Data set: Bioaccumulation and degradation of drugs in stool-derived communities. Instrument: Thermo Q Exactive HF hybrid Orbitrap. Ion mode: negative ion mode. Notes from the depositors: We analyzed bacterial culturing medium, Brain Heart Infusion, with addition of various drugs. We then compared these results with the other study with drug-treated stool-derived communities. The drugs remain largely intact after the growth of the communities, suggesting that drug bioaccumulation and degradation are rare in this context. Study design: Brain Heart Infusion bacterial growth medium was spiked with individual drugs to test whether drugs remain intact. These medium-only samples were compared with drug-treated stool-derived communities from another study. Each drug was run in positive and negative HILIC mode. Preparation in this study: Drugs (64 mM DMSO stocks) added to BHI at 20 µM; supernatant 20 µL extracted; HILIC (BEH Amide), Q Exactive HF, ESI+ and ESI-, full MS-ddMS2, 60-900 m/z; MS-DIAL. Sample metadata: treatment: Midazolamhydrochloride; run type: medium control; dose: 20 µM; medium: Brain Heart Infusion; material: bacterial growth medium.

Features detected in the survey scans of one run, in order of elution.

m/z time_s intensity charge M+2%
108.019 115 3.2e5 - -
285.084 115 2.9e5 - -
296.957 115 2.4e5 - -
505.267 115 2.2e5 - -
271.111 115 1.7e5 - -
317.007 115 1.6e5 - -
459.156 115 1.4e5 - -
352.151 115 1.3e5 - -
402.152 115 1.3e5 - -
228.169 115 1.3e5 - -
201.034 116 1.4e6 - -
429.145 116 7.0e5 - -
157.036 116 5.9e5 - -
172.097 116 5.1e5 - -
353.068 116 3.9e5 - -
363.168 116 2.5e5 - -
351.093 116 1.7e5 - -
194.012 116 1.6e5 - -
84.950 116 1.4e5 - -
232.082 116 1.4e5 - -
180.033 116 1.4e5 - -
228.101 116 6.4e5 - -
466.149 116 3.3e5 - -
327.029 116 3.2e5 - -
167.001 116 2.5e5 - -
385.148 116 2.2e5 - -
404.183 116 2.1e5 - -
552.199 116 2.0e5 - -
113.806 116 1.9e5 - -
226.145 116 1.7e5 - -
323.106 116 1.6e5 - -
248.080 116 1.3e5 - -
152.986 117 1.1e6 - -
263.080 117 1.1e6 1 31
68.995 117 9.3e5 - -
472.194 117 6.1e5 1 -
373.034 117 3.7e5 - -
311.065 117 2.8e5 - -
113.803 117 2.4e5 - -
82.953 117 2.3e5 - -
477.197 117 2.2e5 - -
416.204 117 2.1e5 - -
267.010 117 1.7e5 - -
228.069 117 1.6e5 - -
209.012 117 1.5e5 - -
273.109 117 1.5e5 - -
362.165 117 1.4e5 - -
555.140 117 1.3e5 - -
498.290 117 1.3e5 - -
293.115 117 5.5e5 - -
629.237 117 4.2e5 1 -
425.204 117 3.2e5 - -
390.240 117 2.4e5 - -
295.091 117 2.3e5 - -
521.226 117 2.2e5 - -
572.273 117 2.1e5 - -
135.970 117 1.7e5 - -
325.080 117 1.6e5 - -
262.120 117 1.5e5 - -
200.092 118 5.6e5 - -
154.980 118 4.5e5 - -
211.028 118 3.3e5 - -
494.178 118 3.0e5 - -
430.183 118 1.5e5 - -
234.937 118 1.5e5 - -
426.236 118 1.4e5 - -
349.013 118 1.3e5 - -
350.091 118 1.3e5 - -
188.092 118 6.6e5 - -
429.199 118 4.5e5 1 -
227.045 118 4.3e5 - -
386.157 118 3.8e5 - -
315.081 118 3.0e5 - -
252.948 118 2.9e5 - -
323.092 118 2.4e5 - -
173.071 118 2.0e5 - -
602.321 118 1.9e5 - -
473.277 118 1.7e5 - -
201.088 118 1.3e6 1 -
174.040 118 4.2e5 - -
570.351 118 3.6e5 1 -
311.140 118 3.5e5 1 -
131.034 118 2.4e5 - -
381.152 118 2.0e5 - -
181.098 118 1.9e5 - -
257.089 118 1.7e5 - -
255.072 119 1.3e6 1 -
225.061 119 1.1e6 1 -
313.114 119 8.6e5 - -
290.071 119 3.7e5 - -
185.056 119 2.5e5 - -
439.293 119 2.4e5 1 -
182.068 119 1.9e5 - -
149.045 119 1.6e5 - -
275.058 119 1.5e5 - -
187.018 119 1.3e5 - -
94.980 119 1.0e6 - -
477.247 119 4.6e5 1 -
283.120 119 2.8e5 - -
143.034 119 2.4e5 - -
163.061 119 1.5e5 - -
158.045 120 1.3e6 1 -
338.110 120 8.5e5 1 -
202.072 120 5.9e5 - -
285.113 120 5.1e5 - -
325.152 120 3.1e5 - -
363.129 120 3.0e5 - -
114.055 120 2.7e5 - -
522.304 120 2.5e5 - -
296.100 120 2.4e5 - -
378.217 120 2.4e5 - -
198.077 120 2.2e5 - -
250.133 120 2.0e5 - -
275.071 120 1.9e5 - -
62.284 120 1.9e5 - -
271.130 120 1.8e5 - -
169.098 120 1.6e5 - -
62.283 120 1.6e5 - -
123.056 120 1.4e5 - -
349.060 120 1.4e5 - -
411.189 120 1.4e5 - -
287.110 120 1.3e5 - -
722.374 120 1.3e5 - -
312.132 120 1.3e5 - -
184.072 120 7.9e5 - -
242.052 120 5.0e5 - -
219.077 120 3.5e5 - -
414.200 120 3.3e5 - -
456.233 120 3.2e5 1 -
71.013 120 3.2e5 - -
404.171 120 2.2e5 - -
271.145 120 1.9e5 - -
405.236 120 1.7e5 - -
98.035 120 1.7e5 - -
431.192 120 1.4e5 - -
189.040 120 1.3e5 - -
229.098 120 1.3e5 - -
298.130 121 4.0e5 - -
368.194 121 3.8e5 1 -
213.034 121 3.4e5 - -
124.040 121 2.6e5 - -
493.315 121 2.6e5 1 -
411.108 121 2.3e5 - -
275.045 121 2.3e5 - -
248.023 121 2.2e5 - -
388.209 121 2.1e5 - -
393.098 121 1.9e5 - -
530.239 121 1.9e5 1 -
590.251 121 1.7e5 - -
557.258 121 1.7e5 - -
366.109 121 1.5e5 - -
399.225 121 1.3e5 - -
241.083 121 1.1e6 1 -
625.303 121 4.9e5 1 -
157.014 121 2.1e5 - -
468.246 121 1.7e5 - -
810.391 121 1.4e5 - -
171.060 121 1.3e5 - -
306.157 121 8.5e5 1 -
367.105 121 5.7e5 - -
198.088 121 2.4e5 - -
258.052 121 1.5e5 - -
279.148 122 4.8e5 - -
60.792 122 3.5e5 - -
343.096 122 3.4e5 - -
471.282 122 3.4e5 1 -
244.169 122 3.1e5 - -
397.209 122 2.8e5 - -
311.159 122 2.5e5 - -
306.167 122 2.3e5 - -
199.181 122 1.8e5 - -
402.225 122 1.8e5 - -
128.959 122 1.6e5 - -
150.055 122 1.4e5 - -
281.145 122 1.3e5 - -
214.083 122 1.5e6 - -
357.165 122 1.4e6 1 -
60.793 122 4.1e5 - -
299.034 122 3.5e5 - -
372.157 122 3.3e5 1 -
458.263 122 3.3e5 - -
195.113 122 2.3e5 - -
690.384 122 2.3e5 - -
450.236 122 1.8e5 - -
78.779 122 1.6e5 - -
406.235 122 1.6e5 - -
78.781 122 1.4e5 - -
340.224 123 1.2e6 1 -
582.315 123 3.8e5 1 -
289.104 123 1.7e5 - -
489.272 123 1.5e5 - -
317.170 123 1.3e5 - -
538.361 123 1.3e5 - -
887.469 123 9.2e5 1 16
376.224 123 6.8e5 1 -
346.141 123 4.5e5 1 -
247.039 123 4.4e5 - -
354.141 123 3.1e5 - -
399.261 123 2.7e5 1 -
434.158 123 1.5e5 - -
283.120 124 1.4e6 1 -
235.120 124 5.1e5 - -
329.126 124 3.5e5 - -
390.167 124 2.9e5 - -
113.006 124 2.3e5 - -
230.103 124 1.5e6 1 -
192.077 124 7.3e5 - -
266.115 124 5.5e5 - -
216.930 124 3.6e5 - -
212.092 124 2.3e5 - -
496.314 124 1.7e5 - -
79.956 124 1.3e5 - -
226.862 124 1.2e6 - -
144.909 124 7.0e5 - -
344.096 124 3.0e5 - -
225.865 124 2.4e5 - -
246.848 124 2.3e5 - -
439.139 124 1.9e5 - -
187.941 124 1.6e5 - -
429.113 124 1.3e5 - -
231.931 125 7.8e5 - -
240.099 125 4.2e5 1 -
523.124 125 2.9e5 - -
80.964 125 2.6e5 - -
352.163 125 2.3e5 - -
490.186 125 1.3e5 - -
467.080 125 9.9e5 1 -
267.092 125 9.2e5 1 -
634.325 125 8.5e5 1 10
165.076 125 6.3e5 - -
322.072 125 6.0e5 - -
412.209 125 5.2e5 - -
421.137 125 3.3e5 - -
575.203 125 3.2e5 1 -
268.032 125 2.3e5 - -
358.083 125 2.3e5 - -
215.086 125 2.0e5 - -
332.114 125 1.8e5 - -
313.098 125 1.7e5 - -
125.024 125 1.6e5 - -
279.069 125 1.4e5 - -
328.224 126 1.5e6 1 -
373.069 126 1.3e6 1 -
173.056 126 1.2e6 1 -
519.159 126 1.1e6 1 9
295.052 126 3.9e5 - -
143.045 126 3.3e5 - -
211.082 126 3.2e5 - -
537.239 126 3.1e5 - -
391.149 126 2.5e5 - -
364.201 126 2.1e5 - -
487.187 126 2.0e5 - -
588.308 126 1.4e5 - -
391.220 126 1.4e5 - -
316.167 126 1.0e6 1 -
113.035 126 7.1e5 - -
442.218 126 3.4e5 - -
763.372 126 2.0e5 1 -
191.002 126 1.4e5 - -
509.237 127 4.3e5 - -
404.113 127 2.6e5 - -
527.157 127 2.1e5 - -
145.991 127 2.0e5 - -
685.360 127 1.7e5 - -
539.267 127 1.4e5 1 -
228.099 127 1.6e6 1 -
441.236 127 9.0e5 1 -
234.101 127 5.9e5 - -
493.188 127 4.3e5 1 -
113.008 127 2.2e5 - -
375.121 127 2.2e5 - -
501.186 127 1.6e5 - -
264.076 127 1.5e5 - -
188.035 127 1.4e5 - -
405.224 127 1.3e6 1 -
245.114 127 1.0e6 1 -
259.130 127 7.5e5 1 -
261.055 127 6.4e5 1 -
498.258 127 2.1e5 - -
281.125 127 1.9e5 - -
454.232 127 1.8e5 - -
125.035 127 1.7e5 - -
303.050 127 1.6e5 - -
625.336 128 1.5e6 1 9
326.209 128 1.4e6 1 -
671.306 128 3.4e5 1 -
100.003 128 2.9e5 - -
392.219 128 2.4e5 - -
348.193 128 2.1e5 - -
692.399 128 1.6e5 - -
440.201 128 1.5e5 - -
314.184 128 1.2e6 1 -
139.984 128 9.9e5 - -
342.167 128 9.8e5 1 -
358.181 128 3.7e5 1 -
322.131 128 3.6e5 - -
203.067 128 2.7e5 - -
412.134 128 2.6e5 - -
429.218 128 2.3e5 - -
385.246 128 1.9e5 - -
361.136 128 1.8e5 - -
587.330 128 1.4e5 - -
324.094 128 1.3e5 - -
443.178 128 1.3e5 - -
295.112 129 9.3e5 1 -
526.234 129 3.6e5 - -
362.209 129 1.5e5 - -
302.162 129 1.5e5 - -
219.008 129 4.4e5 - -
264.088 129 4.0e5 1 -
195.113 129 2.1e5 - -
317.135 129 1.7e5 - -
344.146 130 8.3e5 1 -
302.151 130 6.3e5 - -
233.167 130 6.2e5 - -
424.184 130 5.8e5 - -
378.142 130 5.6e5 1 -
233.036 130 4.6e5 - -
61.987 130 4.5e5 - -
333.029 130 2.6e5 - -
367.163 130 2.5e5 - -
439.208 130 2.4e5 - -
536.263 130 2.2e5 - -
309.121 130 1.8e5 - -
183.092 130 1.5e5 - -
271.203 130 1.5e5 - -
437.277 130 1.2e6 1 -
296.100 130 5.6e5 - -
233.109 130 5.3e5 - -
233.173 130 4.7e5 - -
428.202 130 3.5e5 - -
233.115 130 3.3e5 - -
153.066 130 3.0e5 - -
477.272 130 2.9e5 - -
235.110 130 2.6e5 - -
215.140 130 2.2e5 - -
552.268 130 2.0e5 - -
470.214 130 1.7e5 - -
415.220 130 1.5e5 - -
227.082 130 1.4e5 - -
222.044 130 1.3e5 - -
360.195 130 5.5e5 - -
522.330 130 2.4e5 1 -
603.266 130 2.4e5 - -
579.352 130 1.8e5 - -
535.278 130 1.5e5 - -
377.204 130 1.5e5 - -
396.171 131 3.1e5 - -
219.088 131 3.1e5 - -
343.149 131 2.5e5 - -
431.230 131 1.8e5 - -
151.060 131 4.0e5 - -
197.066 131 2.8e5 - -
205.073 131 2.3e5 - -
196.047 131 1.3e5 - -
205.839 132 1.5e6 - -
207.836 132 1.4e6 - -
259.816 132 1.4e6 - -
228.087 132 4.6e5 - -
486.203 132 4.6e5 - -
256.822 132 3.4e5 - -
253.827 132 3.3e5 - -
133.015 132 3.2e5 - -
215.868 132 2.9e5 - -
219.845 132 2.5e5 - -
221.842 132 2.3e5 - -
419.170 132 2.3e5 - -
262.072 132 2.2e5 - -
151.039 132 2.0e5 - -
261.813 132 1.7e5 - -
163.897 132 1.4e5 - -
376.151 132 1.4e6 1 -
116.071 132 9.5e5 - -
545.283 132 7.4e5 1 -
344.219 132 5.0e5 - -
426.236 132 4.8e5 - -
209.833 132 4.1e5 - -
302.162 132 3.9e5 - -
330.167 132 3.1e5 - -
498.257 132 2.9e5 - -
257.151 132 2.7e5 - -
397.246 132 2.6e5 - -
333.130 132 2.6e5 - -
221.902 132 2.6e5 - -
197.056 132 2.3e5 - -
394.158 132 2.0e5 - -
295.052 132 1.7e5 - -
271.093 132 1.6e5 - -
467.209 132 1.4e5 - -
188.015 132 1.5e6 - -
180.066 132 1.4e6 - -
259.049 132 1.1e6 - -
162.799 132 1.1e6 - -
227.049 132 1.0e6 - -
230.114 132 1.0e6 - -
266.091 132 8.5e5 - -
380.196 132 8.1e5 - -
592.292 132 8.1e5 - -
374.115 132 6.4e5 - -
92.927 132 6.0e5 - -
